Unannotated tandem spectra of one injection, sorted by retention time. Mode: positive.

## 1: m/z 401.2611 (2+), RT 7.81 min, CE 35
Ion m/z: 173.458 147.359 89.059 173.465 147.368 147.349 133.085 647.431 203.900 287.433
height: 100 100 92 87 69 67 64 57 50 49

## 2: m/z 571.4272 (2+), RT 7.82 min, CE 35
Ion m/z: 173.458 133.085 173.467 177.111 307.401 738.344 256.655 298.400 198.899 161.536
height: 100 48 17 16 16 15 13 13 12 12

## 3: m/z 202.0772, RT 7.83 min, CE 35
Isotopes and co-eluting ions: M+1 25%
Ion m/z: 202.077 102.091 64.975 80.964 62.076
height: 100 6 4 3 3

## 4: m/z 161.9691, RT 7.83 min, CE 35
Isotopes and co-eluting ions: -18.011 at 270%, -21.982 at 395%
Ion m/z: 101.071 103.092 121.149 143.921
height: 100 93 92 85

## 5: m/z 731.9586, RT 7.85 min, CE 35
Ion m/z: 89.060 133.086 87.044 227.092 539.644 354.318 177.112 622.322 200.842 108.052
height: 100 64 29 18 18 18 18 17 17 17

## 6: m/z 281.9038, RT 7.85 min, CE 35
Ion m/z: 261.203 90.976 173.826 207.089 236.781 73.012 74.026 83.023 73.000
height: 100 94 88 87 82 76 75 73 72

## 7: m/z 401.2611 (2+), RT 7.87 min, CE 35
Ion m/z: 173.465 173.456 89.059 616.980 565.371 222.559 177.111 279.846 578.812 226.990
height: 100 94 56 54 48 46 46 45 43 40

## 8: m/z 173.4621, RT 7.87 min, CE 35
Ion m/z: 121.995 165.135 119.986 84.915 50.977
height: 100 84 78 75 73

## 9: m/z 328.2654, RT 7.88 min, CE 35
Ion m/z: 98.984 283.174 93.036 75.026 80.947 75.905 175.110 66.889 291.929 162.184
height: 100 55 54 42 35 31 27 26 26 25

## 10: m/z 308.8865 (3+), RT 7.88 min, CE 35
Ion m/z: 173.458 173.467 257.875 160.132 887.711 592.586 372.445 353.925 412.057 159.581
height: 100 32 31 28 22 19 16 14 13 13

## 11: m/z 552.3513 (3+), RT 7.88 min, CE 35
Ion m/z: 535.455 173.460 147.361 147.352 147.370 1637.551 147.343 478.425 569.061 486.602
height: 100 85 83 63 58 51 47 46 45 45

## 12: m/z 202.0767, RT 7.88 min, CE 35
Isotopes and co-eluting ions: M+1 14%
Ion m/z: 202.077 173.464 102.091 158.507 67.491 160.762 54.583 116.517 82.388
height: 100 9 4 3 3 3 3 3 3

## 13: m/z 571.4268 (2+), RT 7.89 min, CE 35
Ion m/z: 173.462 133.085 177.111 626.456 532.350 1112.787 197.441 225.664 381.874 199.124
height: 100 40 29 16 15 15 14 13 13 13

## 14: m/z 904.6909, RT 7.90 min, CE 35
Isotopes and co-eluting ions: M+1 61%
Ion m/z: 499.176 542.549 284.702 274.871 180.119 189.791 125.120 136.017 161.059 99.009
height: 100 97 88 86 75 70 67 64 60 43

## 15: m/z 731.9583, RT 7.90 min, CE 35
Ion m/z: 89.060 133.086 87.044 177.113 199.126 635.539 107.916 100.010 253.792 523.933
height: 100 53 35 35 25 21 20 20 20 19

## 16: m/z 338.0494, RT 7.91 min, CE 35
Ion m/z: 89.030 113.853 230.071 293.693
height: 100 99 93 85

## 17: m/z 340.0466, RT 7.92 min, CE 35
Ion m/z: 64.937 60.982 79.030 80.917 264.792 95.082 177.004 272.158 242.947 325.017
height: 100 90 84 83 83 77 73 72 71 68

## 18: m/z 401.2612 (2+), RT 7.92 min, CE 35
Ion m/z: 173.463 147.351 147.360 147.342 147.369 147.378 89.059 147.333 329.712 307.804
height: 100 85 80 68 63 62 54 52 50 49

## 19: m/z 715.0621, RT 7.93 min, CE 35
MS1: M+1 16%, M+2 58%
Ion m/z: 287.045 285.048 179.041 340.049 177.043 289.041 181.038 338.051 232.044 125.839
height: 100 82 57 37 20 17 17 17 13 13

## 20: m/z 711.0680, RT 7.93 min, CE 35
Ion m/z: 285.048 283.051 177.044 89.060 338.052 287.045 179.041 336.055 133.086 340.049
height: 100 61 48 41 33 28 26 21 21 16

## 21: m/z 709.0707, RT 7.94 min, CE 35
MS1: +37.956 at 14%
Ion m/z: 283.051 285.048 177.044 89.060 338.051 132.036 202.076 439.209 133.086 179.041
height: 100 50 46 25 19 17 16 16 16 15

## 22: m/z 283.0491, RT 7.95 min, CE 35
Ion m/z: 89.059 156.142 156.924 155.801 225.138 133.085 255.959 65.900 96.928 127.830
height: 100 47 45 44 44 44 43 43 40 38

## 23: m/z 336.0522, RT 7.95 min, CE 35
Ion m/z: 242.772 328.000 112.044 177.986 254.754 258.120 59.035 155.014 286.292 215.842
height: 100 99 92 92 89 86 85 84 83 77

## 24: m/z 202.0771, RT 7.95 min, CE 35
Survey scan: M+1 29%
Ion m/z: 202.077 102.091 189.008 66.917 60.928
height: 100 4 3 3 3

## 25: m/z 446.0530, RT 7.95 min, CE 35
Ion m/z: 90.121 102.138 85.100 103.039 102.021 237.839
height: 100 98 96 93 93 88

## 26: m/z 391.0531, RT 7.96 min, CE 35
Ion m/z: 149.023 64.973 83.881 125.111 320.229 295.175 293.095 189.205 296.324 275.050
height: 100 75 68 68 65 64 62 62 61 57

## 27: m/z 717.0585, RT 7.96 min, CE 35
Ion m/z: 285.048 289.042 287.045 179.041 121.043 122.135 177.044 89.060
height: 100 75 62 50 28 27 26 26

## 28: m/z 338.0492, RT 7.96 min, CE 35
Ion m/z: 164.921 111.085 259.738 76.077
height: 100 97 93 86

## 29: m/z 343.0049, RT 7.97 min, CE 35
Ion m/z: 126.897 265.287 108.009 275.062 109.847
height: 100 100 86 80 73

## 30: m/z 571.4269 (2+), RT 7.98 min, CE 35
Ion m/z: 133.085 173.464 545.906 483.271 425.132 828.377 173.456 545.952 520.621 717.504
height: 100 48 42 35 34 34 31 31 31 30

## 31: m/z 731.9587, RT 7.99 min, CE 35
Ion m/z: 89.060 133.086 87.044 371.040 404.082 177.113 394.701 257.825 143.079 471.922
height: 100 40 34 24 23 22 22 20 19 17

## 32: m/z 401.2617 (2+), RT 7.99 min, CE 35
Ion m/z: 173.458 133.085 587.868 513.993 309.316 590.348 261.243 475.575 586.173 164.875
height: 100 50 41 39 39 37 37 36 36 31

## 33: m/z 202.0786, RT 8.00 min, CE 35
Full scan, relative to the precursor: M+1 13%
Ion m/z: 202.077 147.939 71.057 176.027 114.971
height: 100 3 3 3 3

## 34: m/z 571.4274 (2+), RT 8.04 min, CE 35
Ion m/z: 133.085 147.356 173.463 147.366 646.982 243.652 410.436 866.248 497.562 177.111
height: 100 51 50 42 39 38 33 33 32 31

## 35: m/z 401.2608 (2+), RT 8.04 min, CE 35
Ion m/z: 173.459 173.467 89.059 173.452 173.473 368.262 528.132 373.558 241.648 232.201
height: 100 29 25 20 16 14 13 12 12 11

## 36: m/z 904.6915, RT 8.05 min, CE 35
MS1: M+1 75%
Ion m/z: 651.020 567.142 424.879 528.392 220.222 174.820 895.014 142.841 198.994
height: 100 96 91 86 80 77 77 76 74

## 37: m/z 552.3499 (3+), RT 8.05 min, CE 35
Ion m/z: 173.457 535.456 840.562 667.317 177.111 1015.462 907.339 1309.069 372.625 276.237
height: 100 83 68 64 63 61 60 59 59 55

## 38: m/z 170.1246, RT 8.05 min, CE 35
Ion m/z: 58.065 118.041 66.910 80.904 159.124 54.016
height: 100 79 48 46 44 38

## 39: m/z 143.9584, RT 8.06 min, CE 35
Ion m/z: 84.080 116.971 101.007 52.910 128.118 50.896 72.897
height: 100 53 36 35 34 33 33

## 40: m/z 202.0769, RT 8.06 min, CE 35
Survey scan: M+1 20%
Ion m/z: 202.077 145.079 189.913 91.910 112.973
height: 100 4 4 3 3

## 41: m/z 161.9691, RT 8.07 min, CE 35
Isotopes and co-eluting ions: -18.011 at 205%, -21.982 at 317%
Ion m/z: 130.954 118.491 128.012 88.446 98.750 112.241 59.151 58.820 55.128 59.464
height: 100 88 80 79 78 74 74 71 70 70

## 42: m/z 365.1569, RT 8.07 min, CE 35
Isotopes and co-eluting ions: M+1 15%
Ion m/z: 365.157 360.792 166.975 81.022 107.943 223.251 79.885 306.358 249.964 61.997
height: 100 7 7 7 6 6 6 6 6 6

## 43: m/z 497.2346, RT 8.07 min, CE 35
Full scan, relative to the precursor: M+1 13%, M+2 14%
Ion m/z: 497.235 167.090 330.935 170.013 229.990 69.052 171.999 82.961
height: 100 4 4 4 4 3 3 3

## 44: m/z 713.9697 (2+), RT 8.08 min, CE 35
Ion m/z: 173.458 147.376 133.085 147.348 981.515 147.366 147.357 1057.688 893.471 177.112
height: 100 99 97 89 88 82 80 72 69 68

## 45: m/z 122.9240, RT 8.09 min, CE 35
Ion m/z: 81.044 50.676 53.380 69.813 60.764 77.873 53.578 69.338 63.438
height: 100 24 22 21 21 21 21 20 20

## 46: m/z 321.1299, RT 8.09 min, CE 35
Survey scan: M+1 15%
Ion m/z: 321.130 127.878 203.867 193.224
height: 100 18 15 15

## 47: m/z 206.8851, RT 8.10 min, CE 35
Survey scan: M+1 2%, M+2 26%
Ion m/z: 173.460 122.924 199.617 57.237 122.226 85.997 77.950 102.258 105.757
height: 100 65 9 8 8 8 7 7 7

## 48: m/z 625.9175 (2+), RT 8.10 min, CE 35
Ion m/z: 147.356 122.924 133.086 761.385 206.885 147.348 173.464 147.366 173.458 416.407
height: 100 97 92 88 80 77 76 75 75 62

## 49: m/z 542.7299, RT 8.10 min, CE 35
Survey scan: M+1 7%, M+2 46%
Ion m/z: 122.924 206.885 290.846 430.393
height: 100 79 44 3

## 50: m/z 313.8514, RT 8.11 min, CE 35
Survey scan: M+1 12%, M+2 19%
Ion m/z: 122.924 194.075 75.073 117.858 211.751
height: 100 87 85 78 77

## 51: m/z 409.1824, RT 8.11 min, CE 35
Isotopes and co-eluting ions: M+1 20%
Ion m/z: 409.183 192.107 296.165 73.891
height: 100 5 5 4

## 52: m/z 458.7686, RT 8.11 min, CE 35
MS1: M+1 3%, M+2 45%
Ion m/z: 122.924 206.885 290.846 339.982 97.125 198.144 84.011 347.758
height: 100 45 8 3 3 3 3 3

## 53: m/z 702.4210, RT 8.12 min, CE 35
Ion m/z: 702.427 201.762 281.905 127.048 464.401 390.296 91.058
height: 100 4 4 4 4 4 4

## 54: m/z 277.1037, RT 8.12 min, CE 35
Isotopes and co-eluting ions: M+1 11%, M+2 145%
Ion m/z: 277.104 124.922 122.924 133.049 157.049 135.920 62.952 110.020 141.849 69.928
height: 100 95 63 52 45 38 38 37 35 34

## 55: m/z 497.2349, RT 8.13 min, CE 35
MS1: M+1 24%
Ion m/z: 497.235 446.976 351.711 119.112 69.936 114.134 101.871
height: 100 4 4 3 3 3 3

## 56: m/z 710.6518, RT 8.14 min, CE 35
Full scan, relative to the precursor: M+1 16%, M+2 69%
Ion m/z: 290.848 122.925 206.887 374.810 89.060 613.508 242.150 583.307 100.954 109.851
height: 100 95 76 5 5 5 5 4 4 4

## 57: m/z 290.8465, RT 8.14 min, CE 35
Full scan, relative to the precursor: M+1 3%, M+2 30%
Ion m/z: 122.924 206.885
height: 100 3

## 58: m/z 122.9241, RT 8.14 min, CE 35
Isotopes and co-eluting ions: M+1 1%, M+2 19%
Ion m/z: 82.052 53.986 98.276 81.397 89.772 77.316 84.223 68.628 56.204 68.363
height: 100 95 94 93 91 91 83 83 82 77

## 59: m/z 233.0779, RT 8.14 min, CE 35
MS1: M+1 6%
Ion m/z: 173.464 173.455 146.139 151.311 76.288 67.676 177.231 57.231 63.409 87.313
height: 100 38 15 12 11 11 11 11 11 10

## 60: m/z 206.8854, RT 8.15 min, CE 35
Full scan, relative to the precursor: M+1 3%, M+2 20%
Ion m/z: 122.924 173.459 75.190 159.914 62.079
height: 100 16 7 6 6

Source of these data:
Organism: Homo sapiens
Mass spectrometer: Obitrap ID-X Tribrid
Study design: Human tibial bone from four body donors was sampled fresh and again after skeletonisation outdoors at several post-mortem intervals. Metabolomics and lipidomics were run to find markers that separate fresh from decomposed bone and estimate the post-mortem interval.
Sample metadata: time: 219 days post-mortem; decomposition stage: Skeletonised; material: tibial bone; clinical group: deceased body donor; method: HILIC, positive ESI, metabolomics
Study: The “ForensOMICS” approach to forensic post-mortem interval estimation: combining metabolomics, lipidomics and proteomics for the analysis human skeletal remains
